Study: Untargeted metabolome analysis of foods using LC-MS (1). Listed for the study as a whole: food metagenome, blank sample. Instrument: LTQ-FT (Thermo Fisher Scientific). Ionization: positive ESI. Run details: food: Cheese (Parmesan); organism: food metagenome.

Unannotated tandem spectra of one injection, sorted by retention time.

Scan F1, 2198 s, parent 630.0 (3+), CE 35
strong (>30%): 871.7 758.5 663.2 566.5 565.9 509.5
medium (5-30%): 872.6 857.8 801.4 759.5 687.7 654.6 644.4 619.3 618.7 564.5 552.0 515.6 500.6 460.0 416.3 415.3

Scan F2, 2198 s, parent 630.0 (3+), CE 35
strong (>30%): 758.6 663.2 566.1 509.6
medium (5-30%): 872.6 871.5 857.8 812.0 801.8 801.0 759.6 687.6 644.5 623.0 618.8 615.2 614.3 567.0 564.4 515.5 495.8 460.1

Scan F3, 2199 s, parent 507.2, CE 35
strong (>30%): 498.5 489.1 405.9
medium (5-30%): 496.4 494.6 490.1 487.6 484.6 455.7 455.0 451.6 446.4 431.2 426.9 420.2 416.6 387.5 379.2 378.0 377.2 317.1 254.3

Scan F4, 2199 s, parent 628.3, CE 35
strong (>30%): 415.2
weak (<5%): 497.3 284.2

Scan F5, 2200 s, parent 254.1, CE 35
strong (>30%): 236.0 208.0
weak (<5%): 182.1

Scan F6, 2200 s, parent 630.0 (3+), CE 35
strong (>30%): 871.6 758.5 663.2 566.1 509.6
medium (5-30%): 872.6 858.3 857.6 812.3 801.0 759.5 687.8 654.3 644.4 618.9 615.3 564.4 552.2 515.4 459.9 416.3 415.3

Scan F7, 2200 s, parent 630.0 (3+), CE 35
strong (>30%): 871.6 758.5 663.2 566.1 509.6
medium (5-30%): 872.7 857.8 849.3 801.2 759.6 687.7 654.6 644.4 618.7 614.4 564.4 551.9 515.5 495.4 460.0 416.3 415.4

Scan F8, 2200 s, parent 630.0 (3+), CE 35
strong (>30%): 871.6 758.5 619.0 566.6 565.9 509.6
medium (5-30%): 872.7 858.2 857.6 801.3 759.5 687.7 663.6 663.0 654.4 644.6 615.3 564.4 552.1 515.4 510.6 459.8

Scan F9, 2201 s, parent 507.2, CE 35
strong (>30%): 498.2 496.2 489.4 426.7 263.1
medium (5-30%): 492.1 491.4 469.8 463.3 461.4 454.3 425.0 424.0 405.9 396.0 386.1 378.0 366.8 359.8 349.2 257.4 253.3

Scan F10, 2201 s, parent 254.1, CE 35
strong (>30%): 235.9 208.0
weak (<5%): 182.0

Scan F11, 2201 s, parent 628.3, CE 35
strong (>30%): 415.4
weak (<5%): 497.2 284.2

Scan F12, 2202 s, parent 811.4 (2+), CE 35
strong (>30%): 1332.7 1331.6 1170.6 1169.7 967.6 966.6 965.5 731.3 666.6 658.1 585.6
medium (5-30%): 1168.6 799.2 777.6 775.4 768.1 730.6 722.1 680.3 657.2 559.2 274.2

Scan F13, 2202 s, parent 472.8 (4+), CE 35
strong (>30%): 744.7 623.3 566.1 534.6 509.6 496.8 464.2 460.0 458.8
medium (5-30%): 735.9 688.2 687.4 528.8 515.5 491.0 453.0 415.7 401.4 377.6 371.2 340.1 288.3

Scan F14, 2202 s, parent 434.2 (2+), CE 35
strong (>30%): 605.4 263.1
medium (5-30%): 720.5 606.4 577.4 450.4 425.5 411.5 360.8 321.2
weak (<5%): 513.2 468.3 400.4 382.2 361.5 351.9 312.8 264.2

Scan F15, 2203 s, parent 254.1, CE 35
strong (>30%): 235.9 208.0
weak (<5%): 182.1

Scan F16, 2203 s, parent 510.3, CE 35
strong (>30%): 213.1
medium (5-30%): 395.3 312.1

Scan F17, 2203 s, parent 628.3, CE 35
strong (>30%): 415.3
weak (<5%): 497.3

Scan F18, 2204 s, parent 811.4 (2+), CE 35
strong (>30%): 1332.6 1331.8 1170.7 1169.7 967.7 966.6 965.6 731.0 666.6 658.1 657.2 585.7
medium (5-30%): 1168.7 948.8 801.1 795.5 721.8 680.3 567.4 496.1 495.1 292.0

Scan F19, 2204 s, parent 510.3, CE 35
strong (>30%): 213.1
medium (5-30%): 395.2 312.2

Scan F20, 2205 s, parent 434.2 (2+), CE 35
strong (>30%): 605.4 263.2
medium (5-30%): 606.4 577.5 425.5 411.3 360.9 321.3 264.2
weak (<5%): 720.5 587.5 513.4 468.4 450.4 412.0 400.3 312.8

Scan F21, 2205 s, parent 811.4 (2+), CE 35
strong (>30%): 1332.2 1170.7 1169.7 1168.9 967.6 966.6 965.5 948.8 801.3 795.5 730.5 722.2 680.5 666.6 666.0 657.4 585.6 576.5 567.3
medium (5-30%): 731.1 559.1 274.1

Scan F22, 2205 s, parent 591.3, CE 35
strong (>30%): 407.3
weak (<5%): 573.4 226.1

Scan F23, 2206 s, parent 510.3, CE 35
strong (>30%): 213.2
medium (5-30%): 395.3 312.2

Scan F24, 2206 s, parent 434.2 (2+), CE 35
strong (>30%): 605.4 263.1
medium (5-30%): 606.4 577.4 425.9 425.3 411.4 360.8 321.4
weak (<5%): 720.5 513.3 468.3 450.3 400.2 361.4 264.2

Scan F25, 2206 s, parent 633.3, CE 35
strong (>30%): 390.2 389.2
medium (5-30%): 616.4 374.2 373.2 356.3 355.2 262.0 261.1 246.2 245.2 234.1 233.2
weak (<5%): 615.6 487.2 405.3 387.4 372.4

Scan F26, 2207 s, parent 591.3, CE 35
strong (>30%): 407.2
weak (<5%): 226.1

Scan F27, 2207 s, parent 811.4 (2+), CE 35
strong (>30%): 1034.8 1017.8 965.6 947.7 922.1 844.8 835.8 834.7 802.3 801.5 774.7 769.5 768.8 741.4 721.3 698.5 688.3 687.5 665.8 656.9 583.6 550.3

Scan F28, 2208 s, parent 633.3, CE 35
strong (>30%): 390.3 389.2
medium (5-30%): 405.4 374.2 373.3 356.3 262.1 261.0 245.2 233.1
weak (<5%): 616.4 387.4 372.5 355.3

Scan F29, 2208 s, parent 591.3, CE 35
strong (>30%): 407.2
weak (<5%): 226.1

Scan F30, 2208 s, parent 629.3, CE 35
strong (>30%): 415.3
medium (5-30%): 497.3 416.3
weak (<5%): 284.1

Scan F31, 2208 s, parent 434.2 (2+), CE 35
strong (>30%): 606.4 605.4 263.1
medium (5-30%): 607.4 577.4 426.0 425.3 411.6 361.0 321.4 264.1
weak (<5%): 720.5 513.3 468.3 450.4 400.2 351.8 312.5

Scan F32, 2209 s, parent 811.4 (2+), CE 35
strong (>30%): 1168.7 965.4 937.8 884.9 866.2 794.2 757.6 657.1
medium (5-30%): 1312.5 1131.6 1117.1 942.1 936.7 801.6 774.7 770.9 735.2 730.4 721.8 687.4 680.0 517.3

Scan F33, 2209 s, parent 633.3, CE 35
strong (>30%): 390.2 389.2
medium (5-30%): 405.4 373.2 356.2 355.2 261.0 245.1
weak (<5%): 616.4 374.3 262.1 246.2 233.2

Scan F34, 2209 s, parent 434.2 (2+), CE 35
strong (>30%): 606.4 605.4 263.1
medium (5-30%): 720.6 607.4 513.4 450.4 425.5 411.5 360.9 321.4 264.2
weak (<5%): 577.4 468.3 400.2 313.0

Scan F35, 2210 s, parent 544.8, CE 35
strong (>30%): 263.2
medium (5-30%): 535.2 533.8 532.9 530.2 525.1 521.7 503.2 498.6 488.7 475.4 474.5 439.1 436.0 434.0 413.2 400.6 392.3 280.2 264.2
weak (<5%): 470.6 411.5

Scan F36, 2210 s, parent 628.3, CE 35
strong (>30%): 415.3
medium (5-30%): 416.4
weak (<5%): 497.2 284.1

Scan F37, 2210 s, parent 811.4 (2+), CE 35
strong (>30%): 1330.6 1168.6 965.6 947.6
medium (5-30%): 1127.8 1076.9 1056.1 954.5 900.0 884.2 794.2 752.3 739.8 730.5 665.9 657.6 657.0 649.5 639.6 629.5 584.9 576.1

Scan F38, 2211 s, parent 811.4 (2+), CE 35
strong (>30%): 1330.6 1168.7 965.6 730.3
medium (5-30%): 721.4 665.8 657.1 584.7 495.2 292.0 274.1
weak (<5%): 1407.5 1245.6 947.6

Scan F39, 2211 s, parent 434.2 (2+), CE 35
strong (>30%): 605.4 263.1
medium (5-30%): 607.5 606.4 577.4 450.3 425.5 411.5 361.0 321.4 264.3
weak (<5%): 513.3 468.3 312.8

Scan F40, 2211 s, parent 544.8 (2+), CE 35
strong (>30%): 638.6 638.0
medium (5-30%): 595.1 263.1
weak (<5%): 503.4

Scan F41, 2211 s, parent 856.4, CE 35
strong (>30%): 643.4
medium (5-30%): 709.5 692.4 610.4 496.3
weak (<5%): 838.4 397.3

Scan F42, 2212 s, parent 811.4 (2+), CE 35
strong (>30%): 1330.7 1168.6 965.5 730.2 665.8 584.8
medium (5-30%): 731.4 721.3 657.3 495.2 292.0 274.1
weak (<5%): 366.2

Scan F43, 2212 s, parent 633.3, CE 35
strong (>30%): 389.3
medium (5-30%): 615.3 373.2 355.3 261.0 245.1 233.1
weak (<5%): 405.3 356.1

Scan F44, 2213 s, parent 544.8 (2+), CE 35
strong (>30%): 638.1
medium (5-30%): 670.3 638.9 434.4 263.3
weak (<5%): 595.0

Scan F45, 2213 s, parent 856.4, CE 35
strong (>30%): 643.3
medium (5-30%): 709.4 692.4 610.4
weak (<5%): 496.4 397.2

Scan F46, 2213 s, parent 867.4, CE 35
strong (>30%): 605.5
medium (5-30%): 849.5 577.5 492.5 450.4
weak (<5%): 641.3 587.4 382.3

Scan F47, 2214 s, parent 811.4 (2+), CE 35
strong (>30%): 1330.6 1168.6 965.5 730.3
medium (5-30%): 1407.5 721.5 665.8 657.2 584.7 495.3 292.1 274.1
weak (<5%): 947.5 731.0 585.5 575.8

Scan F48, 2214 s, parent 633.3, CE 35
strong (>30%): 389.2
medium (5-30%): 373.1 355.3 261.1 245.2 233.1
weak (<5%): 616.4 615.3 405.3 356.3

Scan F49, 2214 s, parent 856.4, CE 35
strong (>30%): 643.3
medium (5-30%): 709.5 692.3 610.4 496.3
weak (<5%): 593.4

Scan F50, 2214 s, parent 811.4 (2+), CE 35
strong (>30%): 1331.6 1169.5 1168.6 966.5 965.6 730.6 666.0 657.1 585.1
medium (5-30%): 1407.7 1330.6 947.7 795.4 731.4 722.0 721.4 680.5 658.2 567.4 495.2 292.1 274.2

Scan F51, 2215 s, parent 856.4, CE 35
strong (>30%): 643.4
medium (5-30%): 710.4 709.4 692.4 644.4 610.4 496.3
weak (<5%): 611.4 593.4

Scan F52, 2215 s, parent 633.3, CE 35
strong (>30%): 389.3
medium (5-30%): 373.3 355.3 261.1 245.1
weak (<5%): 616.4 615.3 486.4 405.4 356.3 233.1

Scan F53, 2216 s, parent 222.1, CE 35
strong (>30%): 203.9
medium (5-30%): 176.0 174.0

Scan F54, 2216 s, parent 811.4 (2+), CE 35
strong (>30%): 1331.8 1330.6 1169.7 1168.6 966.7 965.6 730.5 657.2
medium (5-30%): 947.7 774.7 732.7 731.7 721.6 666.4 665.7 658.2 585.4 584.8 575.9 495.1 292.1 274.2

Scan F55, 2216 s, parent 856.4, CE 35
strong (>30%): 643.4
medium (5-30%): 710.5 709.4 644.4 610.3 496.3
weak (<5%): 692.4 611.4 593.3

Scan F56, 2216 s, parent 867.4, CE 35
strong (>30%): 605.4
medium (5-30%): 849.6 818.2 587.5 577.4 450.4
weak (<5%): 641.4 382.3 364.2

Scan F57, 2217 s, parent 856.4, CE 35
strong (>30%): 644.5 643.4
medium (5-30%): 710.4 709.4 692.3 610.3 496.2
weak (<5%): 611.5 593.4 497.3 397.3

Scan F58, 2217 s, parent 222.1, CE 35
strong (>30%): 203.9
medium (5-30%): 175.9 174.0

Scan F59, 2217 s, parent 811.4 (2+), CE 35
strong (>30%): 1331.7 1330.7 1169.6 1168.6 966.6 965.6 730.5 657.1 585.0
medium (5-30%): 795.6 721.6 680.5 665.9 576.4 567.5 495.1 292.1 274.1
weak (<5%): 947.6 731.5 658.2 586.1

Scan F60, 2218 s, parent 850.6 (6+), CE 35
strong (>30%): 1989.7 1923.3 975.1 949.2
medium (5-30%): 1997.8 1982.1 1975.4 1968.5 1945.9 1931.1 1915.2 1875.7 989.3 974.5 971.5 965.9 945.5 928.6 923.7 903.5 826.4 809.3
